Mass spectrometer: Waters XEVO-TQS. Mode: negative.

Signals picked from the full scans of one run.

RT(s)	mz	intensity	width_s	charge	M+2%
273	117.089	3.6e6	74	-	-
273	124.003	3.4e6	47	-	-
273	116.704	3.2e6	18	-	-
273	147.244	2.3e6	61	-	-
273	146.795	2.3e6	18	-	-
273	200.958	2.2e6	42	-	-
273	135.015	1.9e6	16	-	-
273	115.296	1.8e6	18	-	-
273	253.133	1.5e6	18	-	-
273	212.737	1.4e6	21	-	-
273	253.197	1.4e6	18	-	-
273	88.662	1.2e6	29	-	-
273	214.722	1.2e6	24	-	-
273	203.966	1.0e6	16	-	-
273	283.734	9.6e5	11	-	-
273	95.128	9.0e5	18	-	-
273	132.774	9.0e5	16	-	-
273	214.466	6.9e5	16	-	-
275	216.578	1.3e7	29	-	-
275	216.450	6.5e6	37	-	-
275	124.067	4.7e6	32	-	-
275	61.515	4.6e6	66	-	-
275	123.875	3.1e6	40	-	-
275	125.604	2.6e6	18	-	-
275	175.029	1.8e6	16	-	-
275	203.390	1.7e6	16	-	-
275	232.903	1.7e6	29	-	-
275	147.051	1.6e6	18	-	-
275	214.850	1.6e6	18	-	-
275	126.180	1.5e6	40	-	-
275	174.965	1.5e6	16	-	-
275	218.179	1.3e6	26	-	-
275	256.014	1.0e6	18	-	-
278	114.656	4.7e6	82	-	-
278	114.784	4.4e6	82	-	-
278	125.988	3.4e6	42	-	-
278	123.939	3.3e6	42	-	-
278	217.411	3.1e6	40	-	-
278	146.923	3.0e6	18	-	-
278	116.512	2.9e6	13	-	-
278	61.451	2.7e6	16	-	-
278	124.131	2.6e6	53	-	-
278	232.967	2.2e6	29	-	-
278	180.343	2.1e6	45	-	-
278	200.701	2.1e6	37	-	-
278	146.731	1.5e6	16	-	-
278	252.749	1.5e6	18	-	-
278	283.606	1.5e6	21	-	-
278	205.823	1.4e6	11	-	-
278	217.859	1.4e6	16	-	-
278	204.030	1.2e6	18	-	-
280	114.912	6.2e6	82	-	-
280	62.155	5.1e6	18	-	-
280	114.720	4.3e6	21	-	-
280	115.232	4.0e6	113	-	-
280	210.625	3.7e6	8	-	-
280	210.753	2.7e6	11	-	-
280	137.064	1.8e6	16	-	-
280	203.774	1.5e6	16	-	-
280	201.214	1.4e6	13	-	-
280	217.667	1.2e6	21	-	-
283	211.009	5.8e6	8	-	-
288	142.122	1.2e7	16	-	-
288	141.802	1.1e7	21	-	-
288	141.866	1.1e7	18	-	-
288	141.674	1.1e7	18	-	-
288	141.738	9.2e6	21	-	-
288	142.314	8.2e6	16	-	-
288	141.610	8.0e6	21	-	-
288	224.261	3.9e6	16	-	-
288	635.932	2.9e6	16	-	-
288	223.685	2.9e6	11	-	-
288	553.680	2.4e6	11	-	-
291	470.913	1.3e7	16	-	-
291	471.106	1.2e7	16	-	-
291	388.848	1.2e7	13	-	-
291	389.104	1.2e7	16	-	-
291	388.656	1.2e7	16	-	-
291	799.023	1.2e7	11	-	-
291	388.912	1.1e7	16	-	-
291	470.978	1.0e7	16	-	-
291	306.332	1.0e7	13	-	-
291	141.994	9.5e6	21	-	-
291	142.186	8.9e6	16	-	-
291	799.215	8.8e6	11	-	-
291	306.396	7.8e6	16	-	-
291	799.279	7.7e6	11	-	-
291	141.545	7.5e6	24	-	-
291	471.298	7.4e6	13	-	-
291	635.356	6.8e6	13	-	-
291	307.100	6.1e6	11	-	-
291	799.343	5.8e6	11	-	-
291	799.407	5.7e6	11	-	-
291	389.361	5.1e6	18	-	-
291	635.676	4.9e6	11	-	-
291	306.652	4.6e6	18	-	-
291	553.872	2.9e6	13	-	-
294	635.164	1.3e7	13	-	-
294	798.959	1.2e7	11	-	-
294	142.058	1.2e7	21	-	-
